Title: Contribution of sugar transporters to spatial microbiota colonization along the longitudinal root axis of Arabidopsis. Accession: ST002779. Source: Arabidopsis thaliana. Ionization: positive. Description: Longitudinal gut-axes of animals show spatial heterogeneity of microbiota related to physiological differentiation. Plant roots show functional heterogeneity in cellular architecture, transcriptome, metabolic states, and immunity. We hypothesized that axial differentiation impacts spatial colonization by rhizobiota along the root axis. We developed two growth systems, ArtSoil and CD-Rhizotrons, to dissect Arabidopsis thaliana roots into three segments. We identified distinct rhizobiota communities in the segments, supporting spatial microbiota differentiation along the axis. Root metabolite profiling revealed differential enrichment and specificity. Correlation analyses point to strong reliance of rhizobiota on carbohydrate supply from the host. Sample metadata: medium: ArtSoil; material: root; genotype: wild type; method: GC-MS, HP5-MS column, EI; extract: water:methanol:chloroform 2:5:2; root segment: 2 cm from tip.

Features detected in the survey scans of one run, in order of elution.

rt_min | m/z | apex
5.22 | 159.092 | 4.6e3
5.22 | 117.046 | 3.2e3
5.22 | 140.038 | 1.0e4
5.22 | 103.061 | 8.2e3
5.22 | 120.068 | 7.9e3
5.22 | 143.020 | 6.2e3
5.22 | 90.039 | 6.0e3
5.22 | 88.026 | 3.4e3
5.22 | 104.001 | 2.1e3
5.22 | 112.042 | 2.0e3
5.23 | 118.054 | 1.1e4
5.23 | 100.022 | 8.5e3
5.24 | 103.008 | 2.4e3
5.25 | 115.014 | 1.9e3
5.26 | 135.051 | 1.3e4
5.26 | 156.058 | 1.3e4
5.26 | 104.057 | 1.0e4
5.26 | 216.077 | 8.6e3
5.26 | 126.028 | 7.7e3
5.26 | 100.021 | 6.2e3
5.26 | 87.056 | 6.1e3
5.26 | 105.032 | 5.8e3
5.26 | 91.038 | 5.4e3
5.26 | 120.087 | 5.3e3
5.26 | 71.034 | 4.1e3
5.26 | 83.028 | 3.8e3
5.26 | 124.057 | 3.8e3
5.26 | 74.128 | 3.5e3
5.26 | 111.033 | 3.2e3
5.26 | 137.057 | 3.2e3
5.26 | 231.089 | 2.8e3
5.26 | 116.041 | 2.3e3
5.26 | 152.044 | 2.1e3
5.26 | 125.038 | 1.4e4
5.26 | 123.043 | 1.2e4
5.26 | 96.012 | 1.1e4
5.26 | 70.023 | 6.9e3
5.26 | 132.061 | 4.4e3
5.26 | 71.992 | 4.0e3
5.26 | 181.089 | 3.4e3
5.26 | 69.974 | 3.3e3
5.26 | 120.040 | 2.6e3
5.26 | 186.049 | 2.3e3
5.26 | 95.040 | 2.1e3
5.26 | 102.074 | 2.1e3
5.26 | 130.176 | 3.7e3
5.26 | 113.051 | 3.0e3
5.26 | 62.008 | 2.1e3
5.28 | 150.061 | 4.3e3
5.28 | 103.058 | 5.1e3
5.28 | 162.084 | 2.4e3
5.28 | 85.994 | 2.1e3
5.29 | 148.182 | 2.1e3
5.29 | 193.993 | 4.4e3
5.29 | 253.013 | 1.9e3
5.29 | 126.022 | 8.3e3
5.29 | 125.004 | 7.8e3
5.29 | 208.044 | 6.8e3
5.29 | 117.025 | 6.3e3
5.29 | 285.060 | 6.2e3
5.29 | 119.004 | 5.2e3
5.29 | 234.985 | 5.1e3
5.29 | 103.006 | 4.5e3
5.29 | 162.979 | 4.5e3
5.29 | 102.971 | 4.5e3
5.29 | 209.038 | 4.5e3
5.29 | 132.057 | 4.4e3
5.29 | 203.012 | 4.3e3
5.29 | 299.077 | 3.8e3
5.29 | 117.058 | 3.7e3
5.29 | 133.520 | 3.5e3
5.29 | 176.100 | 3.5e3
5.29 | 176.048 | 3.4e3
5.29 | 159.124 | 3.4e3
5.29 | 164.988 | 3.1e3
5.29 | 87.002 | 2.9e3
5.29 | 146.945 | 2.6e3
5.29 | 116.037 | 2.1e3
5.29 | 111.992 | 1.8e3
5.30 | 119.042 | 7.5e3
5.30 | 115.010 | 6.3e3
5.30 | 179.002 | 5.4e3
5.30 | 192.020 | 5.0e3
5.30 | 174.055 | 4.3e3
5.30 | 190.031 | 4.1e3
5.30 | 81.001 | 3.2e3
5.30 | 151.051 | 2.7e3
5.30 | 101.005 | 2.0e3
5.30 | 225.080 | 2.0e3
5.30 | 308.973 | 1.8e3
5.30 | 262.128 | 1.1e4
5.30 | 105.024 | 2.9e3
5.30 | 87.053 | 2.8e3
5.31 | 160.052 | 1.3e4
5.31 | 140.038 | 2.2e3
5.32 | 132.061 | 4.1e3
5.32 | 151.053 | 1.9e3
5.33 | 103.009 | 2.9e3
5.35 | 117.041 | 2.0e3
5.36 | 119.080 | 6.8e3
5.36 | 133.088 | 4.6e3
5.36 | 90.041 | 2.0e3
5.36 | 91.037 | 2.8e3
5.36 | 87.052 | 2.4e3
5.36 | 104.056 | 2.3e3
5.37 | 71.038 | 2.2e3
5.37 | 159.115 | 2.1e3
5.38 | 134.153 | 4.3e3
5.38 | 144.089 | 2.6e3
5.39 | 71.035 | 2.5e3
5.40 | 156.091 | 2.1e3
5.41 | 235.111 | 5.8e3
5.41 | 81.036 | 2.6e3
5.41 | 105.026 | 2.0e3
5.42 | 136.047 | 5.7e3
5.43 | 151.053 | 2.2e3
5.43 | 117.077 | 1.1e4
5.43 | 66.524 | 2.0e3
5.44 | 89.045 | 1.3e4
5.44 | 69.072 | 9.6e3
5.44 | 83.088 | 2.1e3
5.44 | 134.153 | 4.3e3
5.44 | 84.096 | 3.0e3
5.45 | 132.063 | 4.2e3
5.45 | 84.029 | 4.9e3
5.45 | 83.010 | 1.3e4
5.45 | 85.027 | 5.1e3
5.45 | 98.032 | 3.4e3
5.45 | 99.040 | 2.2e3
5.49 | 116.057 | 6.8e3
5.49 | 88.025 | 4.1e3
5.49 | 100.060 | 3.2e3
5.49 | 129.046 | 2.5e3
5.49 | 144.055 | 6.2e3
5.52 | 191.011 | 3.4e3
5.52 | 117.037 | 1.9e3
5.52 | 265.033 | 1.1e4
5.52 | 249.001 | 6.8e3
5.52 | 192.996 | 3.4e3
5.52 | 284.063 | 2.5e3
5.52 | 251.008 | 1.9e3
5.53 | 134.153 | 3.7e3
5.54 | 132.060 | 3.6e3
5.54 | 143.021 | 2.3e3
5.54 | 67.057 | 7.5e3
5.54 | 82.081 | 6.9e3
5.54 | 83.089 | 4.9e3
5.55 | 150.062 | 3.6e3
5.55 | 84.097 | 2.7e3
5.56 | 91.036 | 4.3e3
5.56 | 160.090 | 2.7e3
5.56 | 119.081 | 1.1e4
5.56 | 105.056 | 2.7e3
5.56 | 92.023 | 2.0e3
5.59 | 119.047 | 2.4e3
5.59 | 91.041 | 1.9e3
5.60 | 132.061 | 3.6e3
5.62 | 117.029 | 2.0e3
5.63 | 207.042 | 9.2e3
5.63 | 133.048 | 3.4e3
5.65 | 129.043 | 2.8e3
5.66 | 154.112 | 3.4e3
5.66 | 155.118 | 3.2e3
5.66 | 140.096 | 2.3e3
5.66 | 73.128 | 8.9e3
5.70 | 133.046 | 3.2e3
5.71 | 102.078 | 7.7e3
5.71 | 91.039 | 2.1e3
5.72 | 133.050 | 3.7e3
5.73 | 103.056 | 2.8e3
5.74 | 175.111 | 6.8e3
5.74 | 160.089 | 3.8e3
5.74 | 142.075 | 2.5e3
5.76 | 78.100 | 1.8e3
5.77 | 86.046 | 3.6e3
5.77 | 117.031 | 2.0e3
5.78 | 91.042 | 1.8e3
5.79 | 77.105 | 9.5e3
5.80 | 160.110 | 4.2e3
5.80 | 88.062 | 8.1e3
5.81 | 89.049 | 2.9e3
5.82 | 137.038 | 1.9e3
5.82 | 167.083 | 1.4e4
5.82 | 136.037 | 5.0e3
5.82 | 97.051 | 3.5e3
5.82 | 168.083 | 3.1e3
5.82 | 95.036 | 2.6e3
5.82 | 83.035 | 2.4e3
5.83 | 122.012 | 1.1e4
5.83 | 117.033 | 2.1e3
5.83 | 93.061 | 1.9e3
5.85 | 279.086 | 1.3e4
5.85 | 247.022 | 1.1e4
5.85 | 210.039 | 8.5e3
5.85 | 263.054 | 6.9e3
5.85 | 189.031 | 6.5e3
5.85 | 176.996 | 4.9e3
5.85 | 117.026 | 4.3e3
5.85 | 280.087 | 4.2e3
5.85 | 265.064 | 4.1e3
